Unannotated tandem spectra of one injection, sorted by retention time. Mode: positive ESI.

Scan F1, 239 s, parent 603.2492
33-100% at m/z 365.1343.
8-33% at m/z 261.1093, 366.1381.
0-8% at m/z 178.9939, 262.1096, 367.1405, 367.1024, 113.0643.

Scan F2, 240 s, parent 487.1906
33-100% at m/z 325.1430.
8-33% at m/z 326.1461, 261.1082, 485.2356, 327.1497.
0-8% at m/z 133.0631, 451.2253, 104.0614, 177.0596, 107.0504, 433.2513, 469.2549, 159.0802, 131.0485, 191.0718, 146.0334, 153.0536, 179.0650, 369.1914, 249.1394, 449.2359, 455.2166.

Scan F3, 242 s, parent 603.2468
33-100% at m/z 365.1361.
8-33% at m/z 366.1373, 261.1082.
0-8% at m/z 367.1387, 262.1134, 209.1552, 549.3352, 570.3333, 401.9040.

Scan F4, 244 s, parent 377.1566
33-100% at m/z 258.1013.
8-33% at m/z 295.0811, 179.0016, 259.1034, 141.1099, 375.1759, 359.2155, 105.0325, 215.0202.
0-8% at m/z 358.1912, 149.0579, 208.1414, 297.0979, 343.2298, 197.0858, 291.1210, 375.2010, 154.0736, 160.9928, 209.1494, 331.0473, 119.0892.

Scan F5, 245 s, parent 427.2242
33-100% at m/z 427.2301.
8-33% at m/z 359.2494, 393.2169, 341.2387, 261.1120, 109.1000, 375.2415.
0-8% at m/z 307.1015, 151.1094, 180.0970, 223.0493, 229.1519, 267.1198, 285.0807, 157.0891, 233.0750, 252.1174, 123.0839, 154.9782, 193.1508, 287.1164, 138.0602.

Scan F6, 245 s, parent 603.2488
33-100% at m/z 365.1353, 261.1089.
8-33% at m/z 366.1379, 262.1144, 367.1444.
0-8% at m/z 107.0477, 601.3381, 267.1705, 241.1376, 263.0937, 297.1871, 125.0646, 365.1902, 506.1383, 371.1294, 434.2357.

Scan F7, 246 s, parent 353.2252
33-100% at m/z 353.2284.
8-33% at m/z 351.2138.
0-8% at m/z 351.1826, 251.1616, 252.1185, 159.0863, 221.1503, 317.1820, 97.0646, 158.0149, 306.2449, 179.1431, 293.1688, 107.0456, 229.1176, 105.0718, 139.0758, 141.0546, 171.1138, 249.0406, 256.1277, 311.1317.

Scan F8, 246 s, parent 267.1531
33-100% at m/z 267.1552.
8-33% at m/z 265.1381, 193.0016, 97.0254, 173.0625, 169.1223.
0-8% at m/z 183.0680, 149.0974, 138.0554, 195.1730, 123.1191, 177.9370, 229.0405, 248.0783, 251.2259, 183.0277, 246.0939, 265.1724, 107.0811, 139.0594, 139.1063, 190.1343.

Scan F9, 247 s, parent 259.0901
33-100% at m/z 259.0935.
8-33% at m/z 164.0797, 197.0747, 121.0673, 141.0499, 241.1383, 107.0820, 134.9453, 229.1007, 130.0776, 163.0705, 191.1609, 213.0490, 238.1069, 103.0721, 187.1715, 165.0798, 117.0026, 154.1304, 199.1398, 215.1405, 226.0415.

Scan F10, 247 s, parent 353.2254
33-100% at m/z 353.2292, 351.2105.
0-8% at m/z 151.1045, 315.1529, 124.0562, 133.1040, 199.1482, 297.1870, 166.0647, 181.1551, 120.0871, 193.1590, 225.1308, 255.1232, 271.1760, 313.0494, 161.0861, 131.0863, 150.9848, 233.1144, 235.1295, 267.1250.

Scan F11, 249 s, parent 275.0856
33-100% at m/z 182.0955, 133.0971, 214.1057, 135.0862, 170.0725, 242.1457, 129.0931, 135.1139, 248.1253, 242.0870, 114.0961, 153.1274, 154.0983, 186.1203, 188.0865, 197.1513, 169.0473, 201.0860, 267.1347, 169.0938, 171.1054, 163.0730.

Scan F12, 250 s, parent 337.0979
33-100% at m/z 335.2139.
8-33% at m/z 133.0856, 303.2230, 230.1038, 279.0570, 171.1163, 261.1924, 289.1196, 256.1817, 224.1028, 113.0685, 304.1817, 321.2135, 121.1089, 189.0885, 304.6882, 151.0703, 163.1517, 189.1244, 224.1474, 251.1660, 290.0872.

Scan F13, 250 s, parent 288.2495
33-100% at m/z 252.2318.
8-33% at m/z 253.2350, 222.2196, 270.2422, 169.1562, 111.0796, 205.1216, 251.1692, 125.0961.
0-8% at m/z 187.1062, 271.2447, 235.2016, 250.2143, 254.2419, 125.0565, 125.1414, 223.2197, 194.0719, 161.0950, 201.0927, 223.1693, 124.0833.

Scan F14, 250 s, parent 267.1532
33-100% at m/z 267.1560.
8-33% at m/z 207.0996, 209.1149.
0-8% at m/z 265.1406, 249.1504, 174.0966, 246.1344, 178.9968, 109.0667, 124.0474, 129.0886, 149.1339, 153.0905, 164.0036, 178.0962, 189.1651, 253.2119, 173.0960, 251.2102, 121.1023, 205.1235, 227.0200.

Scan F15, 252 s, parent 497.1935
33-100% at m/z 261.1087, 497.1974.
8-33% at m/z 259.0940, 262.1082, 495.2501, 130.0753.
0-8% at m/z 249.1860, 495.1903, 133.0627, 244.2136, 158.1111, 209.1263, 265.1885, 315.1740, 333.1631, 470.6516, 488.2380, 127.0771, 159.1236, 385.1548, 399.2061, 415.2574.

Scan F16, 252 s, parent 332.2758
33-100% at m/z 149.0595.
8-33% at m/z 105.0315, 150.0630, 314.2675, 315.2682.
0-8% at m/z 315.1796, 294.1103, 289.1297, 165.1257, 184.0673, 139.0781, 176.1197, 303.9355, 210.1165, 231.0850, 237.1721, 313.2428, 91.0533, 95.0847, 221.1423, 296.2451, 313.1935.

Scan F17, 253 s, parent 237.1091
33-100% at m/z 163.0741, 115.0738.
8-33% at m/z 105.0327, 164.0763, 215.0199.
0-8% at m/z 123.0832, 199.0499, 166.0927, 187.0898, 136.0862, 109.0667, 189.1214, 218.1956, 203.1002, 117.0885, 137.1319, 189.0419, 201.0746, 207.1042, 209.1033, 145.0157, 157.1064.

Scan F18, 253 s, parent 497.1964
33-100% at m/z 259.0928, 261.1089, 497.1981.
8-33% at m/z 461.3365, 209.1565, 495.2848, 494.3169, 262.1127, 271.0979, 459.3119, 260.0948, 379.2755, 463.3064.
0-8% at m/z 323.2261, 141.9698, 375.1423, 181.0453, 495.2267, 107.0846, 179.1066, 277.0545, 353.1293.

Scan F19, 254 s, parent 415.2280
33-100% at m/z 415.2316.
8-33% at m/z 227.1281, 171.1022, 397.2212, 261.1078, 189.1123.
0-8% at m/z 125.0953, 398.2233, 259.0966, 361.2369, 143.1020, 190.1134, 399.2296, 97.1024, 142.0764, 235.1291, 117.0692, 228.1302, 262.1127, 107.0840, 239.1294, 365.2361.

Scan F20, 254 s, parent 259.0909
33-100% at m/z 259.0940.
8-33% at m/z 151.0433, 225.1383, 171.0305, 126.0437, 132.0874, 239.9818, 164.0779, 201.0943, 111.0816, 183.1002, 192.0938, 184.0700, 167.1435, 201.0605, 257.0606, 105.0340, 109.0999, 121.0629, 201.1141, 241.1289, 255.0564.

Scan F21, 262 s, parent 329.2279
33-100% at m/z 149.0599, 293.2117, 157.1207, 155.1069.
8-33% at m/z 311.2199, 294.2142, 139.1107, 275.1976, 105.0327, 153.0930, 125.0957, 211.1325, 107.0851, 312.2209, 177.0868, 183.1026, 137.0947, 193.1202, 195.1387, 281.2134, 174.1203, 295.2144.

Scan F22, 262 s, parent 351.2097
33-100% at m/z 351.2132.
8-33% at m/z 349.1973.
0-8% at m/z 119.0827, 151.0964, 124.9147, 163.1162, 255.1328, 107.0867, 99.0787, 191.7937, 209.1235, 261.1956, 125.0569, 135.1186, 159.1189, 233.0901, 249.0689, 277.2103, 287.1286, 217.0695, 273.1603, 317.0192.

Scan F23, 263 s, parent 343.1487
33-100% at m/z 163.0747, 105.0331.
8-33% at m/z 164.0789, 309.2107, 211.1290, 307.1862, 305.1685, 141.0900.
0-8% at m/z 341.1522, 258.0914, 118.0868, 169.1275, 157.1239, 165.0874, 291.2036, 271.1203, 149.0635, 153.1053, 167.1004, 193.1176, 201.1537, 223.0950.

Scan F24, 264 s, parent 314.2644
33-100% at m/z 149.0592.
8-33% at m/z 105.0325, 278.2477, 258.1649, 305.1501, 150.0639, 157.0829, 259.1658, 178.1360, 296.2578.
0-8% at m/z 195.1731, 248.2538, 237.0650, 279.2485, 111.0817, 127.1108, 211.0716, 215.0386, 259.2113, 189.0065, 205.1606, 281.1854.

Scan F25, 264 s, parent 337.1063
33-100% at m/z 337.1043.
8-33% at m/z 335.1824.
0-8% at m/z 319.1924, 319.1523, 235.1496, 282.1611, 311.0546, 317.2140, 321.1566, 219.1013, 251.1000, 273.1768, 123.0491, 136.1257, 147.1183, 187.1525, 193.1176, 195.0315, 252.1123, 294.0934, 322.1693, 225.0742.

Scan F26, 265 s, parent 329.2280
33-100% at m/z 149.0604, 293.2101, 275.2021.
8-33% at m/z 311.2202, 157.1209, 105.0332, 155.1062, 139.1102, 195.1387, 214.1434, 151.1099, 173.1169, 177.1236, 211.1323, 259.1689, 286.2770, 278.1446, 295.2246, 137.0645, 223.1218, 291.1950, 127.0726.

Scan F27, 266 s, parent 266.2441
33-100% at m/z 266.2473.
8-33% at m/z 264.2344, 120.0795, 106.0669, 236.2359.
0-8% at m/z 249.2007, 121.0630, 139.0735, 190.1655, 226.1761, 195.1731, 230.1280, 132.0784, 235.1110, 251.2028, 105.0698, 135.1163, 196.1297, 203.1125, 209.1609, 173.0673, 175.0739.

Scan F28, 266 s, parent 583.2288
33-100% at m/z 583.2344.
8-33% at m/z 581.3602, 267.1514, 143.0848, 155.0959, 291.1957, 525.2122, 565.3258, 580.3592, 581.2836, 563.3657.
0-8% at m/z 266.2448, 248.2350, 302.2662, 459.2786, 147.0797, 201.1259, 293.1819, 460.2932, 109.0657, 255.0470, 372.1719.

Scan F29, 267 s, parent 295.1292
33-100% at m/z 211.0751.
8-33% at m/z 212.0768, 195.1342, 127.1106, 293.2078, 257.2461, 293.1692, 207.1407, 121.0986, 277.2178, 230.1009, 193.1591, 253.1519, 118.0695, 132.0551, 153.0881, 222.0540, 235.1286, 259.1637, 147.0436, 155.0711, 229.2031.

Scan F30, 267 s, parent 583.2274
33-100% at m/z 581.3630, 580.3479, 463.1812, 523.2119, 547.2916, 563.3658, 143.0840, 343.1551, 119.0892, 549.3353, 105.0739.
8-33% at m/z 147.1159, 227.0740, 331.1560, 385.4594, 115.0560, 312.1812, 102.0433, 135.9055, 334.3147, 346.4294, 539.3117.

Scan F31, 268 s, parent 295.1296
33-100% at m/z 211.0739, 295.1323.
8-33% at m/z 253.0854, 131.0483, 253.1201, 241.0863, 257.2447, 132.0537, 212.0782, 237.0917, 293.2102, 161.0962, 254.1305, 123.0419, 199.0759, 217.1607, 109.0999, 173.1353, 119.0837, 277.1209, 107.0487, 179.1059.

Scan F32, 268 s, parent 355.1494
33-100% at m/z 295.1322, 253.1219.
8-33% at m/z 211.0749, 296.1369, 199.0733, 253.0863, 237.0917, 131.0483, 241.0823, 353.2271, 183.0788, 132.0576, 155.0856, 236.0831, 103.0540, 297.1356, 105.0343, 212.0778.
0-8% at m/z 107.0485, 147.0807, 238.0864, 254.0936.

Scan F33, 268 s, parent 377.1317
33-100% at m/z 377.1338.
8-33% at m/z 149.0591, 209.1104, 249.1473, 375.2079, 107.0847, 295.1956, 109.1000, 175.1107, 195.1286, 225.1457, 115.0495, 145.1027, 138.0648, 173.0934, 298.1440, 343.2548, 375.2572.
0-8% at m/z 105.0718, 165.0951, 173.1353, 193.1618.

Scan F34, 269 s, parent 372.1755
33-100% at m/z 295.1311.
8-33% at m/z 253.1221, 253.0829, 296.1320, 211.0758, 199.0725, 236.0864, 241.0843, 254.1320, 132.0555.
0-8% at m/z 297.1375, 212.0807, 155.1068, 237.0901, 208.0898, 343.1413, 105.0331, 131.0480, 195.0870, 262.1154, 338.2571, 240.0497.

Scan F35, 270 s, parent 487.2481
33-100% at m/z 227.1277, 469.2426, 245.1375, 299.1473.
8-33% at m/z 470.2473, 228.1308, 451.2311, 243.1224, 283.1532, 207.1029, 469.3362, 211.1294, 365.1970, 449.2710, 125.0965, 324.1206, 452.2256, 485.3081, 171.1029, 455.2548, 204.9186, 319.2178.

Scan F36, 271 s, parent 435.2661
33-100% at m/z 435.2719.
8-33% at m/z 433.2554, 433.2154, 229.1410, 245.1343, 400.2426, 227.1299, 191.1005, 405.2590, 239.1369, 399.2325.
0-8% at m/z 263.1368, 145.0949, 249.1459, 261.1475, 356.1435, 152.0297, 159.0813, 251.1330, 263.1078, 315.1494, 127.0771.

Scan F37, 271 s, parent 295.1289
33-100% at m/z 211.0751.
8-33% at m/z 212.0763, 295.1311, 165.0700.
0-8% at m/z 115.0542, 168.0544, 257.2450, 237.0911, 183.0747, 277.2114, 105.0678, 193.1563, 95.0857, 141.0664, 223.1277, 253.0877, 153.0703, 166.0724, 181.1204, 213.0786, 275.1685.

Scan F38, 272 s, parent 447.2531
33-100% at m/z 429.2452, 411.2367, 259.1555, 241.1421, 227.1279, 430.2542.
8-33% at m/z 149.0585, 245.1365, 149.0237, 413.2497, 242.1475, 415.2322, 171.1036, 395.2463, 121.0993, 260.1591, 194.0877, 125.0903, 105.0330, 412.2388, 431.2580, 303.1287.

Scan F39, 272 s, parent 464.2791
33-100% at m/z 149.0596, 149.0234, 429.2489, 241.1443, 105.0336, 193.0855, 411.2419.
8-33% at m/z 245.1380, 237.0752, 430.2496, 259.1557, 227.1272, 341.1034, 246.1408, 121.1024, 412.2416, 464.2750, 149.0927, 373.6808, 121.0302, 447.2436, 242.1449.

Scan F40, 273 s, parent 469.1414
33-100% at m/z 469.1461.
0-8% at m/z 467.2563, 466.2491, 261.1089, 435.2724, 433.2585, 265.1757, 467.2288, 143.1051, 453.2550, 135.0781, 139.0758, 453.3304, 437.2993, 241.1321, 275.1981, 221.1187, 467.1758, 298.1612, 352.1327, 209.1264, 451.3021.

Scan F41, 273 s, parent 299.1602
33-100% at m/z 107.0485, 240.2310.
8-33% at m/z 257.2439, 108.0521, 261.1860, 275.2565, 258.2496, 131.1159, 105.0739, 235.1343, 159.1189.
0-8% at m/z 237.1201, 254.2455, 135.1093, 252.2006, 184.1240, 205.1036, 219.1895, 151.1461, 153.1274, 189.0639, 228.1297.

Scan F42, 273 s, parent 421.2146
33-100% at m/z 421.2173, 419.2426.
8-33% at m/z 233.1130, 211.0941, 385.2539, 418.1878, 234.1131, 243.1151.
0-8% at m/z 227.1261, 297.1459, 405.2309, 269.1499, 275.0892, 231.1516, 235.1008, 238.1376, 377.1851, 119.0827, 144.0550, 178.9968, 197.1026, 209.1467.

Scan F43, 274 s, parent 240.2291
33-100% at m/z 240.2324, 163.0743.
8-33% at m/z 105.0329, 164.0782.
0-8% at m/z 106.0360, 131.0841, 151.0752, 182.0902, 123.0419, 113.0601, 118.1019, 139.1063, 223.1318, 230.0949, 111.0461, 121.1003, 137.0947, 91.0534, 218.1194, 123.0794, 134.9407, 151.1094.

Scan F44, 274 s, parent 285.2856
33-100% at m/z 285.2881, 240.2322.
8-33% at m/z 241.2341, 106.0882, 246.1470, 265.2502, 134.0714, 205.0695, 235.1405, 255.0883, 174.9871, 214.0921, 242.0963, 265.1595, 125.0961, 135.0816, 177.0180, 219.1366, 266.1551, 213.1390, 218.9394, 270.1098.

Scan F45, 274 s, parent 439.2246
33-100% at m/z 439.2286.
8-33% at m/z 436.2726, 145.0995, 437.2547.
0-8% at m/z 147.1183, 123.0429, 284.1818, 151.1168, 335.2313, 385.2642, 405.2666, 109.0252, 141.0853, 211.1244, 281.1768, 319.1503, 326.1964, 225.1026, 270.0967, 279.1568, 283.1739, 287.2196.

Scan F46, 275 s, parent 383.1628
33-100% at m/z 383.1653.
8-33% at m/z 323.1440, 365.2314, 381.1816, 381.2265, 250.1495, 347.1847, 139.0759, 301.1831, 147.0798, 214.2114, 211.1340, 261.1604, 377.1632, 121.0236, 217.0784, 339.2146, 347.2167, 181.1151, 201.1687, 300.0662, 315.1884.

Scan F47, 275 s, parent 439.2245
33-100% at m/z 439.2283.
8-33% at m/z 436.2743, 437.2477.
0-8% at m/z 169.0862, 275.1751, 267.1545, 244.1113, 384.1724, 155.1020, 287.0951, 322.0837, 369.2628, 201.1707, 419.1725, 421.2280, 107.0847, 229.1158, 287.1398, 119.0827, 145.0686, 162.0996, 225.1279.

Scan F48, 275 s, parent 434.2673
33-100% at m/z 399.2393, 229.1416, 227.1278, 245.1390.
8-33% at m/z 261.1122, 319.1898, 432.2455, 111.0838, 401.2388, 133.0972, 207.1073, 299.1818, 400.2408, 200.1146, 317.1822, 123.0817, 223.1308, 257.1789, 315.1636, 380.2739, 391.1951, 149.0927.

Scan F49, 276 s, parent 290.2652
33-100% at m/z 288.2891, 290.2685, 272.2568.
8-33% at m/z 254.2469.
0-8% at m/z 106.0852, 242.2424, 273.2586, 255.2528, 155.1066, 275.1948, 251.0818.

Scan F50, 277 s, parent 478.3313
33-100% at m/z 478.3361, 316.2822.
8-33% at m/z 317.2856.
0-8% at m/z 476.3046, 361.2670, 125.0970, 280.2574, 461.3260, 340.2899, 110.0573, 418.2774, 109.0502, 81.9480, 91.0534, 98.0602, 105.0678, 127.0435, 137.0938, 212.1678, 463.3395, 162.0541, 179.1112.

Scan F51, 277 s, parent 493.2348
33-100% at m/z 493.2401.
8-33% at m/z 491.2922.
0-8% at m/z 309.1116, 155.1083, 145.0997, 265.1466, 273.1721, 307.0771, 211.1814, 473.2771, 155.0910, 457.2909, 305.1392, 491.2606, 97.1018, 107.0836, 128.0787, 135.1024, 351.2082, 435.1974, 473.3558, 274.1710.

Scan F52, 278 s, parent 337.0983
33-100% at m/z 337.1031, 335.2191.
8-33% at m/z 335.1842.
0-8% at m/z 211.0905, 290.1619, 299.2024, 205.0695, 215.0415, 296.1461, 122.0582, 244.1206, 123.0772, 257.2485, 231.2060, 263.1981, 267.2161, 279.1602, 133.0926, 251.0968, 271.2055, 272.0837, 285.1479.

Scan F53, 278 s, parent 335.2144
33-100% at m/z 335.2192.
8-33% at m/z 150.0623, 133.0834.
0-8% at m/z 132.0853, 193.0652, 177.0736, 297.2660, 143.9978, 207.0558, 314.0563, 314.2079, 129.0661, 243.1059, 210.1484, 317.2041, 93.0677, 169.0629, 226.1194, 272.1395, 106.0647, 167.0834, 247.1430.

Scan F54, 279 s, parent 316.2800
33-100% at m/z 149.0593, 105.0338.
8-33% at m/z 280.2635, 250.2521, 150.0640.
0-8% at m/z 279.1941, 281.2641, 137.0947, 261.1795, 218.0460, 183.0330, 251.2353, 116.0540, 125.0947, 179.1484, 269.0194, 309.1674, 100.0826, 135.0769, 202.1170, 111.0670, 284.1549.

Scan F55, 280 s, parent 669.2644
33-100% at m/z 669.2708.
8-33% at m/z 141.0672, 145.1044, 121.1023, 165.0912, 252.1469, 353.2295, 185.1262, 667.3180, 227.1381, 169.1023, 325.1945, 422.2755, 424.2266, 451.2314, 505.8340, 343.1768, 374.0112, 531.8211, 105.0698, 357.2060, 443.7788.

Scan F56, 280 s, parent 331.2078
33-100% at m/z 149.0598.
8-33% at m/z 171.1008, 189.1105, 105.0320, 279.1963, 125.0943, 150.0632.
0-8% at m/z 143.1050, 107.0810, 295.2199, 277.2189, 313.1971, 177.1643, 233.0506, 97.0987, 153.0919, 297.2039, 196.9965, 165.1259, 190.1159, 204.0570, 283.1235.

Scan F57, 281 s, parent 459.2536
33-100% at m/z 253.1411, 441.2483, 227.1264, 423.2368.
8-33% at m/z 245.1382, 271.1515, 442.2473, 280.2628, 254.1448, 133.1022, 262.2505, 151.1082, 425.2503, 135.0815, 171.0977, 425.2918, 99.0411, 109.0999, 193.0484, 395.2444, 456.2269, 228.1322.

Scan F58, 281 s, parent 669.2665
33-100% at m/z 669.2711.
8-33% at m/z 169.0997, 337.2026, 123.0794, 667.3673, 155.0864, 175.1080, 353.0671, 180.0925, 647.3627, 278.0516, 227.1416, 105.0677, 399.1822, 580.1414, 609.2410, 353.1968, 611.8639, 143.0663, 365.1421, 438.0137, 125.0947.

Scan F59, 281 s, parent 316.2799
33-100% at m/z 149.0591, 280.2640, 279.1937.
8-33% at m/z 281.2677, 105.0336, 250.2533, 171.1006, 214.2159, 125.0951, 261.1814, 95.0852, 127.1107, 150.0586, 282.2760, 298.2684, 299.2762, 280.2003.
0-8% at m/z 91.0533, 135.0815, 197.1873, 269.1433, 231.0617.

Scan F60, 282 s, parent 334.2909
33-100% at m/z 316.2833, 334.2927, 149.0594, 105.0343.
8-33% at m/z 298.2746, 317.2888, 150.0623, 280.2600.
0-8% at m/z 251.2298, 263.2326, 95.0866, 279.1908, 123.1169, 167.0653, 103.0559, 318.2888, 171.0998, 183.1715, 184.0889, 250.2498, 125.0970, 239.2648.

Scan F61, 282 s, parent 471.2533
33-100% at m/z 227.1269, 453.2480, 245.1374.
8-33% at m/z 283.1541, 228.1327, 454.2524, 209.1144, 261.1108, 455.2553, 137.1316, 125.0961, 435.2771, 279.2198, 107.0842, 135.1129, 171.1069, 189.0922, 118.0738, 121.0717, 469.2605, 397.2739, 417.2654.

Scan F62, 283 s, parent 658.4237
33-100% at m/z 316.2849.
8-33% at m/z 280.2607, 317.2898, 129.0683, 123.1147, 227.1291, 337.1065, 349.1979, 278.2509, 298.2755, 655.3392, 365.1362, 260.2367, 496.2926, 498.2699, 348.7013, 372.7357, 642.7527, 299.2851, 323.1798, 517.3256, 623.3461.

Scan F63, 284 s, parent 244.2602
33-100% at m/z 244.2627.
8-33% at m/z 210.0709, 109.0999, 178.0377, 212.0952, 216.1184, 193.1257, 215.1667, 192.0911.
0-8% at m/z 107.0496, 203.0642, 182.0498, 183.0538, 190.1040, 210.1568, 228.1356, 228.2107, 181.1657, 89.0403, 111.0774, 149.1338, 189.1021.

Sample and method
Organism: Homo sapiens
MS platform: maXis
Preparation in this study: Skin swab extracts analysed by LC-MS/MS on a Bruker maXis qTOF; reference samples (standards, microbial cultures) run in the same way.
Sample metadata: material: skin swab
Title: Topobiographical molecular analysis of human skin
